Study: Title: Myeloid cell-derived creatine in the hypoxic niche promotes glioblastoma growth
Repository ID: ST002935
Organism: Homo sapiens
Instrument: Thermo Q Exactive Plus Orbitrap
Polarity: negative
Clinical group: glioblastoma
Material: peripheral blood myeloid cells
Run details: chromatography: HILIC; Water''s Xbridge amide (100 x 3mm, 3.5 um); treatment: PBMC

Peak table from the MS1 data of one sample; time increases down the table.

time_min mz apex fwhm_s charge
8.19 118.9889 3.8e4 38 -
8.19 157.1234 3.1e4 28 -
8.19 96.0092 2.9e4 26 -
8.19 412.9576 2.2e4 18 -
8.22 119.0313 2.2e5 20 -
8.22 159.9923 4.1e4 54 -
8.22 396.9839 3.9e4 28 -
8.22 156.9381 2.9e4 54 -
8.26 222.1350 1.0e5 8 -
8.26 141.0228 8.2e4 46 -
8.26 119.0205 3.9e4 34 -
8.26 96.9220 2.7e4 40 -
8.29 90.0278 2.5e5 113 -
8.29 320.9975 4.0e4 40 -
8.29 417.0259 3.6e4 30 -
8.29 141.1935 3.3e4 46 -
8.29 141.0627 3.3e4 12 -
8.29 117.0387 3.1e4 24 -
8.29 283.0288 3.0e4 16 -
8.29 138.0197 2.9e4 12 -
8.29 89.1132 2.9e4 54 -
8.29 230.9234 2.6e4 16 -
8.29 166.9839 2.4e4 32 -
8.29 60.0297 2.2e4 30 -
8.32 180.0667 2.8e5 10 -
8.32 218.0064 1.3e5 36 -
8.32 174.9926 8.7e4 24 -
8.32 141.0113 7.5e4 62 -
8.32 156.9842 7.0e4 46 -
8.32 119.0809 4.1e4 94 -
8.32 202.0262 4.0e4 20 -
8.32 220.9960 3.9e4 36 -
8.32 102.0277 3.9e4 20 -
8.32 228.0095 3.4e4 28 -
8.32 123.0563 3.1e4 12 -
8.35 91.0313 8.9e4 24 -
8.35 294.9608 3.7e4 24 -
8.39 119.0307 2.3e5 68 -
8.39 118.8976 1.1e5 40 -
8.39 174.0127 3.5e4 8 -
8.39 120.0125 2.7e4 14 -
8.39 190.0359 1.9e4 10 -
8.42 155.0464 3.5e4 18 -
8.42 84.0288 2.7e4 66 -
8.42 140.0355 2.3e4 18 -
8.45 130.0420 7.0e4 22 -
8.45 158.1187 5.8e4 8 -
8.45 125.0245 3.0e4 28 -
8.49 181.9662 1.6e5 16 -
8.49 197.9400 1.4e5 16 -
8.49 118.9997 1.0e5 66 -
8.49 199.9372 5.8e4 14 -
8.49 183.9630 5.1e4 14 -
8.49 119.0498 5.0e4 58 -
8.49 185.0820 4.5e4 94 -
8.49 119.0201 4.4e4 32 -
8.49 99.0199 3.7e4 64 -
8.49 344.9372 3.6e4 12 -
8.52 79.9574 2.1e5 8 -
8.52 281.9969 1.2e5 12 -
8.52 298.0243 5.8e4 12 -
8.52 119.0420 4.9e4 82 -
8.52 118.0228 3.7e4 28 -
8.55 297.9729 1.8e5 10 -
8.55 125.0045 1.6e5 8 -
8.55 251.0180 1.1e5 8 -
8.55 316.0350 9.0e4 10 -
8.55 288.9750 6.9e4 10 -
8.55 62.0213 6.9e4 98 -
8.55 223.9818 4.5e4 12 -
8.59 303.9876 6.8e4 12 -
8.59 121.0415 3.8e4 46 -
8.59 116.9287 3.1e4 18 -
8.59 77.0157 3.0e4 28 -
8.62 335.0688 1.1e5 8 -
8.62 217.0484 9.1e4 10 -
8.62 171.0664 7.1e4 36 -
8.62 181.0719 5.9e4 26 -
8.62 165.0230 4.2e4 26 -
8.62 209.9343 3.4e4 14 -
8.62 141.0620 2.9e4 18 -
8.62 89.0473 2.7e4 84 -
8.65 187.0977 2.3e5 10 -
8.65 92.0255 5.6e4 26 -
8.65 72.9932 4.2e4 40 -
8.65 252.9789 3.9e4 10 -
8.69 241.0304 2.7e4 10 -
8.72 157.0439 2.7e4 14 -
8.72 86.0251 2.3e4 8 -
8.75 215.0329 1.1e5 12 -
8.75 141.0111 6.1e4 24 -
8.79 119.0695 1.0e5 44 -
8.79 198.9756 6.3e4 26 -
8.79 139.0513 5.5e4 72 -
8.79 127.0401 2.6e4 18 -
8.79 120.0414 2.5e4 10 -
8.79 196.9842 1.9e4 12 -
8.82 119.0306 2.2e5 40 -
8.82 115.0037 1.6e5 20 -
8.82 239.0773 1.3e5 182 -
